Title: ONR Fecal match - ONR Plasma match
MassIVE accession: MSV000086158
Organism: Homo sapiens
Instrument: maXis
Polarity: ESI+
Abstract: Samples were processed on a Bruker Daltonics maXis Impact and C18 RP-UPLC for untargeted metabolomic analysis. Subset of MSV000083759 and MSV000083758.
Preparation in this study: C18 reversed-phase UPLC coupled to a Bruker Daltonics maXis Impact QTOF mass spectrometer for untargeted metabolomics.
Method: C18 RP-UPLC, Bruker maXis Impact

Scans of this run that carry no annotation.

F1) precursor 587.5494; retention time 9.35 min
```
240.1261	298
242.8407	222
257.1277	272
271.1509	375
299.1389	9805
300.1423	2445
301.1454	473
361.2272	341
585.4039	233
587.5511	10000
```

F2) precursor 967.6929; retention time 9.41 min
```
967.6960	10000
```

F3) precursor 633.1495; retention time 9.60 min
```
153.0514	135
223.0634	307
225.0569	180
285.0094	141
286.0096	191
287.0127	171
301.0544	140
355.0698	310
357.0681	410
361.0289	258
373.0946	154
630.4745	144
631.4569	183
633.1498	10000
```

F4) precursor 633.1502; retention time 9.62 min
```
184.8856	620
197.0794	336
209.0812	281
242.8477	305
285.0085	513
356.0683	277
633.1480	10000
```

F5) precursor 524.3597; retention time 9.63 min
```
80.9446	209
184.8849	273
197.0741	238
223.0960	251
239.1236	225
277.1397	337
298.3529	337
507.4135	227
522.4109	209
522.5972	10000
524.3592	9263
```

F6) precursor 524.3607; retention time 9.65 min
```
184.8907	466
270.3148	222
298.3477	449
522.5139	306
522.5979	10000
524.3606	8281
```

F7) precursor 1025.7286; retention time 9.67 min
```
1025.7356	10000
```

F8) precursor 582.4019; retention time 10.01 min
```
80.9480	494
123.0400	472
151.0724	373
184.8883	318
255.2311	296
283.2622	293
299.1356	560
300.1447	282
579.6639	1929
580.6691	417
582.4043	10000
```

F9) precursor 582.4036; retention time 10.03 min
```
80.9462	142
184.8868	289
252.8740	151
284.8085	171
346.7918	144
579.5994	167
579.6622	461
580.6685	276
582.4030	10000
```

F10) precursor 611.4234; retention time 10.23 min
```
132.9887	198
184.8929	226
242.8459	156
283.2646	401
299.0727	148
323.1522	154
355.0674	184
611.4246	10000
```

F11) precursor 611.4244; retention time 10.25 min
```
123.0405	292
137.0550	128
181.0827	117
184.8879	224
193.0806	125
283.2609	471
284.8093	195
611.4233	10000
```

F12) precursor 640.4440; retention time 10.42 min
```
123.0393	380
197.0794	349
283.2607	1567
284.8156	1023
285.8091	375
311.2963	1085
640.4452	10000
```
